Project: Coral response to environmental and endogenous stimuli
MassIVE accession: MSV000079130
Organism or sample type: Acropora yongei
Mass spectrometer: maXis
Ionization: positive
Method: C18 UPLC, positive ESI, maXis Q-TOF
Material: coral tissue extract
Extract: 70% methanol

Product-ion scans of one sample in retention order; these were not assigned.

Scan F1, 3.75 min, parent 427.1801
- +++ (above 50% of base peak): 306.097
- ++ (15-50%): 304.115 / 303.107 / 291.101 / 289.092 / 288.087 / 278.098 / 274.073 / 262.109 / 262.071 / 260.097 / 260.058 / 258.086 / 257.092 / 249.088 / 244.101 / 233.104 / 232.060 / 231.081 / 216.063 / 204.065 / 201.065 / 176.072 / 173.075 / 172.046 / 158.063 / 131.051 / 119.049

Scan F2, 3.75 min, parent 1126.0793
- +++ (above 50% of base peak): 205.060
- ++ (15-50%): 945.004 / 943.978 / 223.074
- + (below 15%): 1123.444 / 1025.800 / 972.126 / 946.546 / 944.667 / 942.362 / 899.808 / 821.301 / 273.179 / 246.094 / 207.070 / 206.149 / 206.060 / 205.136 / 205.105

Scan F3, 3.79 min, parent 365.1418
- +++ (above 50% of base peak): 205.132
- ++ (15-50%): 206.137 / 205.060 / 183.061 / 178.122
- + (below 15%): 357.227 / 341.221 / 302.943 / 298.055 / 289.138 / 263.077 / 249.006 / 248.074 / 241.928 / 215.052 / 209.082 / 208.976 / 206.067 / 179.121 / 178.998 / 178.177 / 175.090 / 175.024 / 153.028 / 149.026 / 144.994 / 118.958 / 98.989

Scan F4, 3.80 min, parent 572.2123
- +++ (above 50% of base peak): 326.118 / 287.070
- ++ (15-50%): 431.135 / 429.140 / 413.123 / 412.120 / 366.074 / 327.117 / 288.071 / 283.073 / 255.042 / 251.105 / 155.025 / 144.065
- + (below 15%): 572.204 / 432.132 / 430.146 / 328.117 / 281.063 / 280.068 / 252.075 / 238.917 / 227.011 / 201.072 / 158.098 / 145.071 / 143.079 / 113.042

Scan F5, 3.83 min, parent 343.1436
- +++ (above 50% of base peak): 183.063
- ++ (15-50%): 259.945 / 225.074 / 211.011 / 201.074 / 184.066 / 131.997 / 125.978 / 107.086
- + (below 15%): 298.962 / 285.296 / 283.149 / 279.035 / 270.010 / 251.913 / 248.890 / 233.074 / 231.088 / 225.098 / 223.881 / 219.098 / 218.957 / 155.996 / 153.952 / 140.135 / 139.074 / 134.944 / 105.071

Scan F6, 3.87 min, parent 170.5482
- +++ (above 50% of base peak): 155.997 / 137.987
- ++ (15-50%): 168.034 / 156.982 / 152.954 / 142.987 / 142.946 / 134.944 / 123.968
- + (below 15%): 167.995 / 164.909 / 157.012 / 154.991 / 153.020 / 153.000 / 136.008 / 133.978 / 128.980 / 127.008 / 121.038 / 116.930 / 115.971 / 114.951 / 112.042 / 111.970 / 105.069 / 97.992 / 88.949

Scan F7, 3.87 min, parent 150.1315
- +++ (above 50% of base peak): 135.105 / 134.097
- ++ (15-50%): 150.129 / 136.106 / 120.082
- + (below 15%): 138.070 / 137.164 / 124.078 / 121.083 / 119.075 / 118.064 / 115.051 / 107.090 / 103.051 / 93.067

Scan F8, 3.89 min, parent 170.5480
- +++ (above 50% of base peak): 155.997 / 137.987
- ++ (15-50%): 169.026 / 156.022 / 154.934 / 150.971 / 145.016 / 141.980 / 140.956 / 135.976 / 134.942 / 133.980 / 129.091 / 127.010 / 116.929 / 111.066 / 101.953 / 100.039
- + (below 15%): 158.003 / 157.002 / 156.160 / 153.982 / 139.942 / 139.918 / 127.963 / 123.947 / 115.966 / 97.991

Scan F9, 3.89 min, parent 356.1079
- +++ (above 50% of base peak): 263.033 / 255.028 / 237.020
- ++ (15-50%): 313.073 / 299.056 / 281.044 / 267.032 / 253.066 / 248.061 / 239.050 / 234.037 / 225.034 / 223.003 / 209.023 / 155.999 / 137.987 / 112.043
- + (below 15%): 251.030 / 247.068 / 238.017 / 230.043 / 206.048 / 203.046 / 202.050 / 191.043 / 191.013 / 174.005 / 170.025

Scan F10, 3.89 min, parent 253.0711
- +++ (above 50% of base peak): 155.997 / 137.987
- ++ (15-50%): 247.043 / 241.041 / 239.948 / 237.012 / 236.944 / 223.037 / 223.002 / 219.072 / 219.003 / 214.927 / 201.058 / 196.026 / 192.024 / 188.020 / 184.029 / 183.914 / 174.005 / 170.012 / 152.005 / 148.090 / 100.955 / 99.992
- + (below 15%): 210.951 / 206.040 / 205.004 / 141.074

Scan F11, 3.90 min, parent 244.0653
- +++ (above 50% of base peak): 155.998 / 137.985
- ++ (15-50%): 192.020 / 184.027 / 174.008 / 170.012
- + (below 15%): 241.011 / 239.055 / 237.015 / 235.001 / 223.003 / 214.042 / 209.023 / 204.995 / 202.040 / 196.031 / 191.015 / 188.023 / 182.009 / 179.052 / 152.002 / 141.978 / 137.019 / 127.015 / 124.977 / 123.049 / 100.038 / 96.968

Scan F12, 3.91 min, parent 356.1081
- +++ (above 50% of base peak): 281.045 / 255.030 / 253.069 / 237.018
- ++ (15-50%): 299.056 / 295.055 / 273.042 / 267.029 / 264.044 / 263.036 / 260.960 / 256.034 / 249.016 / 248.053 / 244.056 / 239.053 / 238.019 / 234.038 / 233.047 / 232.048 / 225.028 / 216.027 / 200.023 / 192.148 / 191.014 / 152.986 / 137.988 / 112.039

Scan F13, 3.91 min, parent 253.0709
- +++ (above 50% of base peak): 234.946 / 223.004 / 174.007 / 155.997 / 137.988 / 112.039
- ++ (15-50%): 241.015 / 236.950 / 235.001 / 223.039 / 204.997 / 196.030 / 194.988 / 192.017 / 188.025 / 184.991 / 184.026 / 179.926 / 174.929 / 170.005 / 152.012 / 143.024 / 142.009 / 139.014 / 123.080 / 121.009 / 100.973 / 100.041

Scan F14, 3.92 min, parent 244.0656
- +++ (above 50% of base peak): 223.006 / 174.006 / 155.999 / 137.985
- ++ (15-50%): 237.020 / 233.053 / 218.074 / 209.026 / 205.991 / 204.994 / 197.025 / 193.051 / 192.017 / 189.046 / 175.002 / 170.015 / 160.999 / 154.036 / 153.069 / 152.004 / 139.947 / 138.016 / 126.972 / 121.038 / 112.038 / 111.119 / 104.976 / 97.044

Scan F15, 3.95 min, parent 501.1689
- +++ (above 50% of base peak): 277.078
- ++ (15-50%): 459.271 / 413.012 / 368.967 / 342.914 / 339.045 / 330.390 / 277.150 / 275.162 / 264.994 / 247.936 / 247.064 / 191.123 / 149.046
- + (below 15%): 406.919 / 396.049 / 382.846 / 337.204 / 331.386 / 279.108 / 278.208 / 278.086 / 265.075 / 249.037 / 235.130 / 183.066 / 153.047 / 107.965

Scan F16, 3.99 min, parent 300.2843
- +++ (above 50% of base peak): 140.144
- ++ (15-50%): 203.193 / 171.128 / 159.108 / 141.147
- + (below 15%): 271.133 / 263.734 / 260.935 / 258.248 / 257.250 / 248.943 / 248.165 / 244.224 / 240.985 / 240.939 / 239.160 / 239.092 / 239.064 / 236.961 / 235.166 / 221.936 / 213.933 / 212.914 / 209.150 / 208.924 / 155.150 / 153.131 / 92.977

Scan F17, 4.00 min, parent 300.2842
- +++ (above 50% of base peak): 140.143
- ++ (15-50%): 298.120 / 280.893 / 278.899 / 275.040 / 264.897 / 264.240 / 263.738 / 262.941 / 261.188 / 257.168 / 248.934 / 246.963 / 232.945 / 229.195 / 222.936 / 221.071 / 212.968 / 209.152 / 208.171 / 202.029 / 196.043 / 191.109 / 185.140 / 178.996 / 165.093 / 124.025 / 95.084

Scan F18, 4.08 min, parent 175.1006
- +++ (above 50% of base peak): 101.024
- ++ (15-50%): 157.969 / 141.960 / 140.959 / 138.958 / 133.980 / 129.059 / 128.986 / 122.946 / 122.025 / 110.977
- + (below 15%): 168.966 / 158.973 / 156.982 / 156.959 / 152.951 / 151.909 / 150.954 / 142.993 / 139.956 / 139.002 / 123.080 / 121.955 / 120.950 / 116.933 / 111.981 / 103.037 / 96.997

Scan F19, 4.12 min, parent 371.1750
- +++ (above 50% of base peak): 197.080
- ++ (15-50%): 243.007 / 198.082
- + (below 15%): 354.902 / 352.866 / 317.865 / 307.194 / 278.012 / 277.939 / 274.891 / 270.943 / 258.964 / 255.113 / 254.894 / 254.865 / 248.924 / 224.033 / 222.944 / 205.018 / 202.952 / 193.026 / 178.980 / 165.101 / 151.074 / 148.075 / 147.115 / 133.117 / 126.016

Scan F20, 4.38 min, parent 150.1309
- +++ (above 50% of base peak): 135.106 / 134.097
- + (below 15%): 150.129 / 147.106 / 137.115 / 136.109 / 132.079 / 123.100 / 120.081 / 119.073 / 117.073 / 108.906 / 108.081 / 107.070 / 106.067 / 105.074 / 104.054 / 94.063

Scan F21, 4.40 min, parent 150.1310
- +++ (above 50% of base peak): 135.105 / 134.097
- ++ (15-50%): 150.130 / 136.109 / 120.081
- + (below 15%): 148.117 / 148.097 / 135.848 / 132.961 / 130.158 / 122.095 / 119.079 / 118.064 / 116.933 / 107.086 / 106.067 / 93.073 / 91.049

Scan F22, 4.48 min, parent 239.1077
- +++ (above 50% of base peak): 98.024
- ++ (15-50%): 219.995 / 165.031 / 137.034 / 133.099 / 132.964 / 127.046 / 126.052 / 123.965 / 122.026 / 121.040 / 114.952 / 110.964 / 109.043 / 102.977 / 97.036
- + (below 15%): 236.942 / 219.939 / 166.030 / 154.981 / 147.028 / 140.036 / 139.056 / 137.010 / 121.977 / 117.006 / 99.027 / 98.965

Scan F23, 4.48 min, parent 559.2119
- +++ (above 50% of base peak): 291.095
- ++ (15-50%): 341.063 / 311.061 / 292.098
- + (below 15%): 407.104 / 399.411 / 363.024 / 349.956 / 336.996 / 333.403 / 324.114 / 322.266 / 321.163 / 321.133 / 312.903 / 293.070 / 289.139 / 287.135 / 283.994 / 282.092 / 281.941 / 269.040 / 251.121 / 231.085 / 210.039 / 158.968 / 135.000 / 119.051

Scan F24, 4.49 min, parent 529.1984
- +++ (above 50% of base peak): 291.096
- ++ (15-50%): 292.098 / 261.085
- + (below 15%): 293.100 / 262.092

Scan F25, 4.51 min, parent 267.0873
- +++ (above 50% of base peak): 170.010 / 112.042
- ++ (15-50%): 251.028 / 247.085 / 246.062 / 237.025 / 228.057 / 227.001 / 213.017 / 210.046 / 209.074 / 206.034 / 188.022 / 184.032 / 182.015 / 181.022 / 176.996 / 167.980 / 166.046 / 156.043 / 154.088 / 152.001 / 139.018 / 133.005 / 123.969 / 109.990 / 107.979 / 107.014

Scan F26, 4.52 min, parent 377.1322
- +++ (above 50% of base peak): 295.062 / 277.051 / 248.059 / 225.035
- ++ (15-50%): 375.132 / 341.099 / 313.067 / 301.073 / 291.087 / 276.089 / 267.084 / 266.220 / 265.050 / 258.080 / 253.066 / 249.056 / 246.981 / 244.061 / 240.023 / 239.050 / 238.018 / 234.042 / 220.024 / 219.008 / 200.051 / 198.029 / 194.036 / 170.010

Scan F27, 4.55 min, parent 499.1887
- +++ (above 50% of base peak): 261.087
- ++ (15-50%): 341.133 / 337.007 / 306.954 / 262.088
- + (below 15%): 497.187 / 439.206 / 439.089 / 433.022 / 432.819 / 364.159 / 359.397 / 355.863 / 344.409 / 325.880 / 322.941 / 312.389 / 309.119 / 267.117 / 261.122 / 253.178 / 231.100 / 212.918 / 207.095 / 195.100 / 141.044 / 137.056 / 121.062

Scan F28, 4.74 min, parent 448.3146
- +++ (above 50% of base peak): 412.285 / 337.255 / 319.242
- ++ (15-50%): 413.295 / 338.254 / 320.236 / 295.238 / 293.225 / 277.193 / 255.164 / 253.137 / 241.198 / 237.156 / 228.148 / 227.142 / 215.178 / 214.166 / 213.164 / 213.081 / 211.146 / 209.127 / 202.035 / 199.145 / 183.114 / 158.083 / 149.097 / 123.082 / 93.068

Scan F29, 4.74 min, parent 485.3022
- +++ (above 50% of base peak): 412.285
- ++ (15-50%): 430.298 / 413.288 / 337.253
- + (below 15%): 485.298 / 470.293 / 466.321 / 448.308 / 432.290 / 431.300 / 414.295 / 338.259 / 319.242 / 213.159 / 158.080

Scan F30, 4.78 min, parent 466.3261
- +++ (above 50% of base peak): 412.285 / 337.253 / 319.243 / 213.165 / 209.131
- ++ (15-50%): 413.287 / 338.254 / 320.243 / 304.191 / 227.179 / 227.143 / 223.149 / 210.139 / 199.149 / 158.081 / 157.105
- + (below 15%): 295.245 / 255.176 / 252.158 / 241.194 / 229.159 / 211.151 / 198.113 / 172.125 / 171.112 / 159.085 / 147.116 / 125.095

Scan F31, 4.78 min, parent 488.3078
- +++ (above 50% of base peak): 471.303 / 413.260
- ++ (15-50%): 472.291 / 470.295 / 468.228 / 453.277 / 446.834 / 434.294 / 426.072 / 412.276 / 410.839 / 391.917 / 388.898 / 375.206 / 345.199 / 339.265 / 337.954 / 316.118 / 296.110 / 280.880 / 267.163 / 261.089 / 253.140 / 247.119 / 235.169 / 230.158 / 205.064 / 124.085

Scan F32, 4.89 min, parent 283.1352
- +++ (above 50% of base peak): 112.040
- ++ (15-50%): 269.914 / 264.901 / 260.934 / 237.225 / 237.102 / 218.939 / 210.030 / 182.044 / 180.058 / 177.031 / 165.070 / 165.029 / 164.039 / 159.998 / 151.051 / 135.019 / 133.042 / 125.022 / 122.024 / 110.058 / 109.095 / 109.081 / 108.089 / 106.030 / 105.047 / 98.024
- + (below 15%): 124.062

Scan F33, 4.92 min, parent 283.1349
- +++ (above 50% of base peak): 133.039 / 112.039
- ++ (15-50%): 280.940 / 280.869 / 275.106 / 272.928 / 260.947 / 228.073 / 224.916 / 201.093 / 191.949 / 179.043 / 175.912 / 170.083 / 165.028 / 154.941 / 154.085 / 140.095 / 140.070 / 135.085 / 134.041 / 127.073 / 122.025 / 117.057 / 106.030 / 105.043 / 99.007 / 98.025

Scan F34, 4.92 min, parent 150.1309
- +++ (above 50% of base peak): 135.104 / 134.097
- ++ (15-50%): 150.128 / 120.080
- + (below 15%): 136.105 / 122.097 / 121.081 / 117.070 / 108.985 / 107.073 / 106.065 / 105.069 / 97.994 / 94.074

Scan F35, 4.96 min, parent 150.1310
- +++ (above 50% of base peak): 135.105 / 134.097
- ++ (15-50%): 150.129 / 136.106 / 120.081
- + (below 15%): 148.114 / 137.105 / 134.942 / 132.084 / 121.086 / 119.082 / 107.074 / 106.069 / 106.051 / 105.059

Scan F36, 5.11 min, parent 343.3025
- +++ (above 50% of base peak): 240.232
- ++ (15-50%): 241.236 / 183.176
- + (below 15%): 341.229 / 331.219 / 304.810 / 292.923 / 291.073 / 282.102 / 281.167 / 279.937 / 270.138 / 256.897 / 254.916 / 253.074 / 242.235 / 239.070 / 219.980 / 215.879 / 212.912 / 202.964 / 182.971 / 139.114 / 139.039 / 133.111 / 132.984 / 109.102 / 95.086

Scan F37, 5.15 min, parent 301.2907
- +++ (above 50% of base peak): 240.231
- ++ (15-50%): 241.236
- + (below 15%): 288.891 / 283.152 / 282.905 / 273.070 / 262.922 / 242.908 / 241.916 / 237.946 / 236.949 / 227.004 / 226.076 / 217.038 / 203.051 / 194.911 / 189.013 / 184.198 / 183.171 / 170.019 / 162.947 / 160.066 / 135.053 / 118.098 / 114.029 / 109.102 / 100.021

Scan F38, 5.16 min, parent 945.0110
- +++ (above 50% of base peak): 941.489 / 926.636 / 924.281 / 877.101 / 818.634 / 800.784 / 777.705 / 699.755 / 673.794 / 639.235 / 601.122 / 594.330 / 388.870 / 372.120 / 355.135 / 107.965
- ++ (15-50%): 847.016 / 812.989 / 801.821 / 801.697 / 757.821 / 590.832 / 104.892

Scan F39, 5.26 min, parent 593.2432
- +++ (above 50% of base peak): 308.112
- ++ (15-50%): 309.119
- + (below 15%): 591.353 / 577.044 / 524.770 / 475.854 / 475.325 / 461.777 / 457.102 / 451.782 / 444.846 / 429.162 / 393.187 / 391.838 / 385.330 / 379.244 / 377.174 / 349.156 / 310.152 / 307.159 / 299.127 / 298.158 / 281.206 / 279.154 / 253.067 / 183.095 / 163.028 / 154.048

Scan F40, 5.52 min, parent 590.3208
- +++ (above 50% of base peak): 405.299
- ++ (15-50%): 406.299 / 349.276 / 184.070
- + (below 15%): 503.277 / 482.224 / 472.839 / 451.846 / 426.229 / 406.369 / 404.015 / 374.867 / 363.271 / 350.277 / 331.279 / 289.278 / 260.061 / 245.193 / 236.922 / 233.196 / 193.159 / 187.909 / 175.146 / 173.016 / 147.113 / 145.102 / 133.104 / 109.100

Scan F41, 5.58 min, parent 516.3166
- +++ (above 50% of base peak): 184.074
- ++ (15-50%): 506.385 / 473.219 / 404.058 / 297.224 / 199.146 / 195.100 / 191.029 / 158.073 / 135.012 / 129.105 / 121.064
- + (below 15%): 506.246 / 498.787 / 462.428 / 431.260 / 430.347 / 397.104 / 366.872 / 360.983 / 342.974 / 331.060 / 327.186 / 304.977 / 232.929 / 225.051 / 197.076 / 104.109

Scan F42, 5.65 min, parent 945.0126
- +++ (above 50% of base peak): 864.569 / 863.720 / 841.661 / 830.646 / 806.426 / 805.934 / 803.710 / 785.712 / 776.701 / 702.717 / 697.310 / 655.748 / 594.301 / 198.944 / 158.958 / 135.063
- ++ (15-50%): 827.804 / 800.790 / 789.158 / 755.194

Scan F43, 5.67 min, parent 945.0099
- +++ (above 50% of base peak): 942.509 / 926.048 / 868.974 / 853.905 / 848.006 / 845.730 / 835.690 / 830.738 / 828.646 / 819.687 / 816.773 / 812.671 / 771.624 / 755.681 / 740.743 / 721.645 / 703.567 / 665.893 / 615.045 / 521.939 / 350.183 / 301.217 / 135.002 / 107.961
- ++ (15-50%): 927.175 / 804.974 / 772.857 / 712.628

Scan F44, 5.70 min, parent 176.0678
- +++ (above 50% of base peak): 158.974 / 121.029
- ++ (15-50%): 161.027 / 156.963 / 152.951 / 151.011 / 149.058 / 140.960 / 139.959 / 138.949 / 134.942 / 134.100 / 122.950 / 110.975 / 97.101
- + (below 15%): 171.069 / 169.047 / 157.956 / 148.975 / 148.017 / 139.004 / 135.943 / 135.109 / 123.976 / 123.947 / 121.957 / 116.978 / 98.000

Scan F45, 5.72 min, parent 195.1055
- +++ (above 50% of base peak): 121.028
- ++ (15-50%): 176.979 / 168.967 / 158.969 / 156.962 / 150.957 / 142.955 / 103.979 / 95.052 / 93.035
- + (below 15%): 167.050 / 162.039 / 153.020 / 149.059 / 140.958 / 139.035 / 134.940 / 122.950 / 122.027 / 118.962 / 113.939 / 95.100 / 94.989 / 94.871

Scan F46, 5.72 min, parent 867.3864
- +++ (above 50% of base peak): 453.167
- ++ (15-50%): 455.171 / 454.171
- + (below 15%): 437.196

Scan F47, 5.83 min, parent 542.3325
- +++ (above 50% of base peak): 184.075
- + (below 15%): 534.991 / 511.831 / 507.500 / 477.158 / 453.010 / 451.660 / 449.991 / 439.269 / 433.984 / 432.993 / 395.986 / 395.485 / 391.366 / 388.858 / 371.740 / 358.239 / 358.100 / 331.397 / 308.910 / 263.132 / 209.117 / 185.077 / 173.136 / 146.980 / 138.063 / 137.064 / 125.002

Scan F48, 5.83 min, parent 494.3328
- +++ (above 50% of base peak): 184.075
- + (below 15%): 491.466 / 469.159 / 447.272 / 439.198 / 434.108 / 433.250 / 395.167 / 392.339 / 379.171 / 374.859 / 367.932 / 331.103 / 322.266 / 319.225 / 312.916 / 310.861 / 297.918 / 293.687 / 251.029 / 238.053 / 223.093 / 219.202 / 191.106 / 154.929 / 133.101 / 124.998 / 109.066

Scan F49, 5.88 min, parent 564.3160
- +++ (above 50% of base peak): 505.233
- ++ (15-50%): 564.310 / 506.239 / 184.072 / 146.982 / 104.109
- + (below 15%): 507.233 / 477.189 / 403.247 / 386.934 / 381.242 / 379.222 / 375.140 / 354.123 / 352.205 / 323.263 / 309.144 / 305.123 / 284.068 / 281.100 / 253.109 / 249.179 / 249.144 / 239.095 / 231.022 / 135.051 / 105.110 / 104.011

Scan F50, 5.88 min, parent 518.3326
- +++ (above 50% of base peak): 184.075
- ++ (15-50%): 185.076 / 104.108
- + (below 15%): 397.143 / 376.834 / 338.400 / 335.261 / 258.107 / 228.037 / 122.109 / 105.108 / 105.071

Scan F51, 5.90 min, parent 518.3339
- +++ (above 50% of base peak): 184.074
- ++ (15-50%): 104.107
- + (below 15%): 502.335 / 457.226 / 430.855 / 424.837 / 397.988 / 258.121 / 185.075 / 105.109
